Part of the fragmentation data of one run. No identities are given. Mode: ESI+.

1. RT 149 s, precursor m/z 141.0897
vs (50-100%): 141.088. s (15-50%): 95.089. m (4-15%): 83.045, 98.980, 81.069, 138.978.

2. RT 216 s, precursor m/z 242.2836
vs (50-100%): 242.286. m (4-15%): 113.021, 83.051, 85.100, 129.038, 110.060, 141.130, 205.155.

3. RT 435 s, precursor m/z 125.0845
vs (50-100%): 83.060. s (15-50%): 107.061, 84.046.

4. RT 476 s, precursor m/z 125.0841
vs (50-100%): 125.082, 83.059. s (15-50%): 107.060, 84.046, 123.052.

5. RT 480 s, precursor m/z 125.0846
vs (50-100%): 125.086, 83.059. s (15-50%): 84.057, 84.043. m (4-15%): 97.046.

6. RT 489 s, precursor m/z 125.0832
vs (50-100%): 83.060. s (15-50%): 125.086. m (4-15%): 79.056, 97.075, 84.045.

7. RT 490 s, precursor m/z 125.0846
vs (50-100%): 83.060, 125.081. s (15-50%): 84.044. m (4-15%): 107.061, 110.083.

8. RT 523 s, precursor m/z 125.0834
vs (50-100%): 125.081, 83.060. s (15-50%): 107.059.

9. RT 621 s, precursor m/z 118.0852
vs (50-100%): 118.085. s (15-50%): 96.999, 94.944. m (4-15%): 106.963, 102.954.

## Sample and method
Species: Mus musculus
Mass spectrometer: maXis
Study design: Mice were infected with Trypanosoma cruzi strains and hearts were sampled during acute and chronic infection alongside uninfected age-matched controls. Hearts were divided into sections from base to apex and extracted with aqueous and organic solvents to map metabolite changes in Chagas disease.
Dataset: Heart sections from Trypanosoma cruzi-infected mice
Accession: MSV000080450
